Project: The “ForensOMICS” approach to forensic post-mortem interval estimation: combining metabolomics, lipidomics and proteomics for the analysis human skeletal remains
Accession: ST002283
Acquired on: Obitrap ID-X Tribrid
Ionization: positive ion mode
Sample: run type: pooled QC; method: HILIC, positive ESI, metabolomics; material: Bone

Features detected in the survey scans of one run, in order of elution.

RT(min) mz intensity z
3.95 454.2767 5.5e4 -
3.95 372.2587 5.4e4 -
3.95 309.1047 5.3e4 -
3.95 697.4386 5.2e4 -
3.95 287.1229 5.1e4 -
3.95 597.0455 5.1e4 -
3.95 328.2474 5.1e4 -
3.96 250.1154 1.2e5 -
3.97 256.1283 7.8e4 -
3.97 191.9709 7.5e4 -
3.98 274.2003 6.2e4 -
3.99 266.1102 2.3e5 -
3.99 198.1230 1.2e5 -
4.00 226.1179 2.1e5 1
4.00 508.6585 1.6e5 -
4.00 226.0677 1.2e5 -
4.00 616.9577 1.0e5 -
4.00 480.4248 9.6e4 -
4.00 764.5467 9.0e4 -
4.00 644.4067 8.8e4 -
4.00 514.3889 8.8e4 -
4.00 452.3935 8.8e4 -
4.00 924.1372 8.1e4 -
4.00 294.2458 7.1e4 -
4.00 822.5710 7.0e4 -
4.00 906.6955 6.6e4 -
4.00 108.0803 6.6e4 -
4.00 199.1071 6.2e4 -
4.00 131.0809 6.1e4 -
4.00 841.5209 5.7e4 -
4.00 167.0729 5.5e4 -
4.00 227.1018 5.5e4 -
4.00 622.3941 5.3e4 -
4.02 173.4592 1.2e5 -
4.02 382.2081 6.9e4 -
4.03 103.0991 1.4e5 -
4.03 280.0893 6.1e4 -
4.04 596.7106 1.0e5 -
4.04 554.3919 6.6e4 -
4.06 513.8873 2.4e5 -
4.06 712.5063 2.4e5 -
4.06 607.0934 1.5e5 -
4.06 102.1052 1.4e5 -
4.06 120.0803 1.3e5 -
4.06 401.2612 1.0e5 -
4.06 888.1097 9.2e4 -
4.06 624.9550 7.9e4 -
4.06 735.0208 7.9e4 -
4.06 597.7491 7.9e4 -
4.06 641.5368 7.8e4 -
4.06 666.4202 7.0e4 -
4.06 732.4593 5.8e4 -
4.06 602.9428 5.5e4 -
4.06 423.7761 5.1e4 -
4.07 118.0857 3.0e5 -
4.07 114.0544 2.4e5 -
4.07 555.3120 8.3e4 1
4.07 249.1225 6.5e4 -
4.08 158.0242 1.8e5 -
4.08 534.0510 1.4e5 -
4.08 464.6327 6.2e4 -
4.08 379.2483 5.1e4 -
4.09 153.0629 2.6e5 -
4.09 161.1141 1.7e5 -
4.09 173.4618 1.2e5 -
4.09 453.7841 7.1e4 -
4.09 627.0997 5.5e4 -
4.10 118.0858 3.6e5 -
4.10 159.5390 1.4e5 -
4.10 160.6792 1.4e5 -
4.10 141.1130 1.4e5 -
4.10 160.6832 1.2e5 -
4.10 159.5348 1.2e5 -
4.10 822.5532 7.3e4 -
4.10 533.8408 6.8e4 -
4.10 522.3540 3.8e5 1
4.10 843.5810 1.2e5 -
4.10 144.1127 1.0e5 -
4.10 800.5590 9.3e4 -
4.10 622.4391 8.3e4 -
4.10 651.4541 6.3e4 3
4.10 268.0894 6.1e4 -
4.10 685.5634 6.0e4 -
4.10 393.2093 5.7e4 -
4.11 821.5678 1.3e5 -
4.11 112.0865 7.1e4 -
4.11 842.0227 5.6e4 -
4.11 665.7941 5.2e4 -
4.12 160.0852 8.6e4 -
4.14 534.3857 7.8e4 -
4.14 464.2981 6.5e4 -
4.15 328.1964 8.8e4 -
4.16 292.1261 2.9e5 1
4.16 384.2235 6.7e4 -
4.16 776.4840 5.5e4 -
4.16 170.0917 5.4e4 -
4.17 311.1701 6.7e4 -
4.17 428.2490 5.4e4 -
4.18 133.0312 1.9e5 -
4.18 582.3691 7.8e4 -
4.18 150.0577 7.8e4 -
4.18 424.2182 7.5e4 -
4.18 346.1387 5.8e4 -
4.18 385.1476 5.4e4 -
4.18 282.1437 5.4e4 -
4.18 564.0694 5.3e4 -
4.19 113.1068 1.5e5 -
4.19 441.2446 9.9e4 -
4.19 231.1330 9.8e4 -
4.19 197.1276 8.3e4 -
4.19 363.1648 6.8e4 -
4.19 172.0396 6.5e4 -
4.20 385.2074 5.1e4 -
4.21 300.1543 1.1e5 -
4.21 154.0969 9.9e4 -
4.21 275.1016 6.3e4 -
4.21 467.2598 5.4e4 -
4.22 160.1326 3.5e5 1
4.22 203.1383 3.1e5 -
4.22 124.0864 2.5e5 -
4.22 143.0809 1.5e5 -
4.22 158.1282 9.8e4 -
4.23 156.0761 1.3e5 -
4.23 669.3220 1.2e5 1
4.23 489.2419 8.1e4 -
4.24 312.1543 1.1e5 -
4.24 524.7069 1.0e5 -
4.24 139.0472 9.1e4 -
4.24 365.1792 5.7e4 -
4.25 493.9832 1.5e5 -
4.25 378.1742 1.3e5 -
4.25 351.1632 1.1e5 -
4.25 110.0596 8.1e4 -
4.25 651.1188 6.7e4 -
4.25 315.1652 6.1e4 -
4.25 377.3255 5.5e4 -
4.25 337.1476 5.3e4 -
4.26 727.0228 1.3e5 -
4.26 508.3745 1.1e5 1
4.26 489.3131 9.4e4 -
4.26 577.8662 7.7e4 -
4.27 748.5343 3.7e5 -
4.27 778.0427 3.6e5 1
4.27 326.3769 3.6e5 -
4.27 491.3727 2.9e5 1
4.27 608.3831 2.6e5 -
4.27 860.6635 2.5e5 -
4.27 687.4297 2.4e5 1
4.27 992.7418 2.2e5 -
4.27 832.6327 1.9e5 -
4.27 876.6580 1.8e5 -
4.27 822.0689 1.6e5 -
4.27 114.1021 1.6e5 -
4.27 643.9053 1.6e5 -
4.27 775.4814 1.6e5 -
4.27 607.4278 1.5e5 -
4.27 552.6844 1.5e5 -
4.27 660.9839 1.4e5 -
4.27 901.6218 1.4e5 2
4.27 521.3347 1.3e5 -
4.27 744.5811 1.3e5 -
4.27 305.1559 1.3e5 -
4.27 511.3257 1.2e5 -
4.27 817.6408 1.2e5 -
4.27 721.5046 1.2e5 1
4.27 349.1824 1.1e5 -
4.27 593.0861 1.1e5 -
4.27 921.6884 1.0e5 -
4.27 923.6351 1.0e5 -
4.27 612.7589 9.9e4 -
4.27 713.0077 9.8e4 -
4.27 729.5897 9.7e4 -
4.27 389.2569 9.6e4 -
4.27 158.0918 8.8e4 -
4.27 567.6935 8.8e4 -
4.27 672.4086 8.4e4 -
4.27 637.1127 8.2e4 -
4.27 815.0752 8.2e4 -
4.27 636.4442 7.9e4 -
4.27 716.4341 7.6e4 -
4.27 584.4713 7.6e4 -
4.27 627.0995 7.6e4 -
4.27 322.1362 7.5e4 -
4.27 754.4721 7.3e4 -
4.27 171.0758 7.0e4 -
4.27 261.1299 6.8e4 -
4.27 356.1919 6.7e4 -
4.27 848.5125 6.6e4 -
4.27 946.1499 6.5e4 -
4.27 837.0873 6.5e4 -
4.27 863.5328 6.3e4 2
4.27 217.1044 6.3e4 -
4.27 305.3022 6.3e4 -
4.27 760.4603 6.2e4 -
4.27 243.1329 6.2e4 -
4.27 392.3728 6.0e4 -
4.27 345.2305 5.8e4 -
4.27 483.4072 5.7e4 -
4.27 597.5107 5.6e4 -
4.27 414.2337 5.5e4 -
4.27 130.1618 5.1e4 -
4.28 329.1808 7.2e4 -
4.29 194.1169 1.5e5 -
4.31 214.1179 6.5e4 -
4.31 184.1074 5.4e4 -
4.32 236.0998 9.9e4 -
4.32 240.0947 6.5e4 -
4.33 312.1408 9.6e4 -
4.33 128.1065 1.7e5 -
4.33 254.1379 9.9e4 -
4.33 252.0947 7.4e4 -
4.33 518.3192 6.9e4 -
4.33 173.4629 6.2e4 -
4.33 272.1484 6.0e4 -
4.34 137.0453 6.4e4 -
4.36 111.0912 9.8e4 -
4.36 281.1234 6.3e4 -
4.37 118.1222 3.1e5 -
4.38 279.0690 2.3e5 -
4.38 460.0870 1.6e5 -
4.38 201.1591 1.0e5 -
4.38 762.5310 9.1e4 1
4.38 100.0866 8.3e4 -
4.38 132.1014 6.4e4 -
4.39 195.0870 1.9e5 -
4.39 268.1283 7.4e4 -
4.39 115.0749 7.1e4 -
4.39 252.1083 6.9e4 -
4.40 173.4605 1.8e5 -
4.40 307.1367 1.5e5 -
4.40 211.1070 5.7e4 -
4.40 363.1651 5.6e4 -
4.42 525.0432 3.3e5 1
4.42 240.0406 2.7e5 -
4.42 343.0311 2.4e5 -
4.42 267.0036 1.8e5 -
4.42 281.0669 1.5e5 -
4.42 345.0289 1.4e5 -
4.42 278.0612 1.2e5 -
4.42 239.0328 1.2e5 -
4.42 469.0242 1.0e5 -
4.42 269.0014 1.0e5 -
4.42 285.1548 1.0e5 -
4.42 471.0216 8.8e4 -
4.42 405.0626 8.8e4 -
4.42 280.0592 6.1e4 -
4.42 192.1587 6.0e4 -
4.42 223.0142 5.3e4 -
4.42 156.1126 5.3e4 -
4.43 371.1921 1.4e5 -
4.43 221.0161 1.2e5 -
4.45 237.0348 2.5e5 -
4.45 200.1023 2.4e5 -
4.45 482.0193 2.1e5 1
4.45 183.0757 2.0e5 -
4.45 128.0813 9.1e4 -
4.45 438.2968 7.7e4 -
4.45 126.0657 7.6e4 -
4.45 155.0809 6.9e4 -
4.45 245.1599 5.8e4 -
4.45 569.0674 5.5e4 -
4.45 300.0366 5.3e4 -
4.46 508.6586 1.5e5 -
4.46 456.2443 8.1e4 -
4.46 286.1751 7.6e4 -
4.46 422.0517 5.1e4 -
4.46 239.0459 5.1e4 -
4.49 596.5077 9.8e4 -
4.49 109.0755 9.0e4 -
4.49 170.0805 8.9e4 -
4.49 339.1655 7.7e4 -
4.49 349.1824 7.0e4 -
4.50 254.1125 3.2e5 1
4.50 704.5088 3.2e5 -
4.50 271.1391 2.5e5 -
4.50 624.4538 1.8e5 -
4.50 173.4623 1.8e5 -
4.50 602.4409 1.5e5 -
4.50 753.9708 1.3e5 -
4.50 482.3593 1.3e5 -
4.50 902.1236 1.1e5 -
4.50 797.9969 1.1e5 2
4.50 146.0918 1.0e5 -
4.50 197.0913 9.9e4 -
4.50 858.5993 9.9e4 -
4.50 342.2125 9.9e4 -
4.50 305.1560 9.9e4 -
4.50 533.8402 8.6e4 -
4.50 329.1922 8.6e4 -
4.50 722.5074 8.3e4 -
4.50 524.4505 8.2e4 -
4.50 316.1967 8.1e4 -
4.50 865.5937 7.8e4 1
4.50 494.3202 7.6e4 -
4.50 732.4589 7.5e4 -
4.50 646.9681 7.3e4 -
4.50 626.0618 6.6e4 -
4.50 888.1074 6.4e4 -
4.50 815.0748 6.4e4 -
4.50 255.1806 5.9e4 -
4.50 309.0949 5.6e4 -
4.51 203.1383 5.9e4 -
4.53 143.0809 9.8e4 -
4.54 181.1441 1.4e5 -
4.54 302.1951 9.0e4 -
4.54 182.0893 8.7e4 -
4.55 187.1434 2.3e5 1
4.55 329.1808 1.0e5 -
4.55 114.1021 7.5e4 -
4.58 201.1590 7.7e4 -
4.58 351.1632 6.5e4 -
4.58 597.0447 5.7e4 -
4.58 195.1597 1.6e5 -
4.58 312.1543 5.4e4 -
4.59 249.1224 9.9e4 -
4.60 144.1126 1.7e5 -
4.60 281.1212 6.1e4 -
4.61 244.1283 8.8e4 -
4.61 422.2004 8.1e4 -
4.63 266.1103 1.1e5 -
4.63 242.1490 8.5e4 -
4.63 400.2181 5.2e4 -
4.65 585.3336 5.6e4 -
4.65 151.0860 5.5e4 -
4.66 397.2075 5.9e4 -
4.67 170.1282 2.3e5 -
4.67 285.1547 5.8e4 -
4.67 307.1367 5.3e4 -
4.68 110.0708 5.7e4 -
4.68 343.1605 5.2e4 -
4.69 199.0707 1.4e5 -
4.69 365.1427 7.1e4 -
4.69 254.0529 5.7e4 -
4.70 216.0971 2.3e5 -
4.70 355.1605 1.7e5 1
4.71 377.1428 1.1e5 -
4.72 471.7945 1.9e5 -
4.72 260.2211 1.0e5 -
4.72 761.5385 5.8e4 -
4.72 300.1545 5.5e4 -
4.73 325.2323 1.6e5 1
4.74 464.2983 8.2e4 -
4.74 170.0918 7.4e4 -
4.74 292.1261 6.1e4 -
4.74 512.8209 5.3e4 -
4.75 309.0949 7.9e4 -
4.75 201.1339 7.5e4 -
4.75 174.1482 6.3e4 -
4.75 316.1969 6.0e4 -
4.75 385.1478 5.2e4 -
4.76 492.2441 3.3e5 1
4.76 363.1650 1.3e5 -
4.76 173.4603 1.1e5 -
4.76 270.1439 1.1e5 -
4.76 567.6937 1.1e5 -
4.76 611.7198 9.0e4 -
4.76 379.1606 7.0e4 -
4.76 287.2319 7.0e4 -
4.76 329.1921 6.7e4 -
4.76 255.1160 6.3e4 -
4.76 514.2260 5.4e4 -
4.76 484.3788 5.3e4 -
4.77 149.0704 1.6e5 -
4.78 271.1391 1.7e5 -
4.79 814.0725 3.5e5 -
4.79 564.3572 3.2e5 1
4.79 535.9002 2.9e5 -
4.79 522.9996 2.9e5 3
4.79 643.4043 2.7e5 -
4.79 858.0982 2.6e5 -
4.79 130.0970 2.4e5 -
4.79 904.6901 2.4e5 1
4.79 572.4303 2.4e5 -
4.79 835.5836 2.3e5 2
4.79 772.6123 2.1e5 -
4.79 775.4819 2.1e5 -
4.79 508.3242 2.1e5 -
4.79 687.9321 1.9e5 -
4.79 538.0094 1.8e5 -
4.79 304.2989 1.8e5 -
4.79 552.6845 1.7e5 -
4.79 482.4040 1.7e5 1
4.79 621.8929 1.7e5 -
4.79 194.1281 1.7e5 -
4.79 753.4694 1.7e5 1
4.79 621.7689 1.6e5 3
4.79 705.0101 1.6e5 -
4.79 728.5864 1.5e5 -
4.79 696.4356 1.5e5 -
4.79 558.4152 1.5e5 -
4.79 901.6231 1.5e5 1
4.79 539.0479 1.5e5 3
4.79 183.0757 1.5e5 -
4.79 880.1113 1.5e5 -
4.79 682.9970 1.5e5 -
4.79 477.3087 1.4e5 -
4.79 300.2009 1.4e5 -
4.79 684.5601 1.4e5 -
4.79 563.7363 1.3e5 -
4.79 433.2829 1.3e5 -
